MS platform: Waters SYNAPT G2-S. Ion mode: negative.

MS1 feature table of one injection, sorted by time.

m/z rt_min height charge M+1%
719.524 10.70 1.2e3 - -
720.488 10.70 1.0e3 - -
901.490 10.70 1.0e3 - -
1026.498 10.70 9.1e2 - -
803.533 10.70 7.7e2 - -
762.548 10.70 7.4e2 - -
793.490 10.70 7.2e2 - -
807.502 10.70 6.5e2 - -
929.498 10.70 6.0e2 - -
777.559 10.70 5.8e2 - -
821.553 10.71 1.2e3 - -
816.535 10.71 8.9e2 - -
733.499 10.71 7.8e2 - -
793.537 10.71 7.4e2 - -
934.533 10.71 7.0e2 - -
875.554 10.71 6.2e2 - -
654.515 10.71 5.4e2 - -
713.490 10.71 4.7e2 - -
919.438 10.73 1.4e3 1 69
706.391 10.73 1.2e3 1 50
732.371 10.73 9.9e2 - -
968.539 10.73 9.9e2 - -
881.445 10.73 7.1e2 - -
869.423 10.73 6.7e2 - -
859.538 10.73 6.6e2 - -
867.556 10.73 6.2e2 - -
856.441 10.73 5.5e2 - -
902.514 10.73 5.2e2 - -
910.444 10.73 4.5e2 - -
914.581 10.75 1.7e3 - -
844.476 10.75 1.2e3 - -
907.460 10.75 1.1e3 - -
848.529 10.75 1.0e3 - -
876.479 10.75 1.0e3 - -
860.531 10.75 1.0e3 - -
746.386 10.75 7.7e2 - -
844.419 10.75 7.4e2 - -
981.441 10.75 7.0e2 - -
843.434 10.75 6.3e2 - -
831.447 10.77 1.1e3 - -
805.432 10.77 1.0e3 - -
879.501 10.77 9.3e2 - -
846.469 10.77 7.1e2 - -
870.430 10.77 6.3e2 - -
819.449 10.77 6.2e2 - -
793.515 10.78 1.6e3 - -
803.546 10.78 1.3e3 - -
676.345 10.78 9.0e2 - -
694.470 10.78 8.6e2 - -
297.243 10.78 8.5e2 - -
688.381 10.78 8.3e2 - -
283.110 10.78 7.2e2 - -
847.469 10.78 6.8e2 - -
923.488 10.78 5.1e2 1 81
622.335 10.80 1.6e3 1 43
530.323 10.80 1.1e3 - -
910.568 10.80 9.3e2 - -
912.569 10.80 9.1e2 - -
818.457 10.80 7.5e2 - -
840.531 10.80 7.0e2 - -
912.466 10.80 4.9e2 - -
950.571 10.80 4.4e2 - -
840.570 10.83 1.6e3 1 53
666.396 10.83 8.5e2 - -
909.533 10.83 7.8e2 - -
791.502 10.83 6.9e2 - -
606.377 10.83 6.8e2 - -
812.416 10.83 6.5e2 - -
831.573 10.85 1.7e3 - -
793.500 10.85 1.3e3 - -
874.476 10.85 1.2e3 - -
905.516 10.85 6.3e2 - -
836.440 10.85 5.6e2 - -
303.199 10.85 5.1e2 - -
849.558 10.86 1.1e3 - -
783.529 10.86 9.3e2 - -
845.532 10.86 9.3e2 - -
820.434 10.86 7.7e2 - -
677.522 10.86 5.8e2 - -
812.504 10.86 4.8e2 - -
753.433 10.86 4.5e2 - -
904.589 10.88 1.6e3 1 62
781.518 10.88 1.6e3 - -
847.429 10.88 1.3e3 - -
870.516 10.88 1.1e3 - -
636.351 10.88 8.2e2 - -
860.546 10.88 4.6e2 - -
871.557 10.90 1.6e3 - -
908.535 10.90 1.5e3 - -
840.467 10.90 1.2e3 - -
818.527 10.90 1.1e3 - -
894.576 10.90 1.1e3 - -
802.540 10.90 9.7e2 - -
783.517 10.90 8.4e2 - -
902.500 10.90 8.0e2 - -
867.559 10.90 7.4e2 - -
865.568 10.90 7.3e2 - -
665.438 10.90 6.7e2 - -
383.352 10.90 6.3e2 - -
891.484 10.90 6.2e2 - -
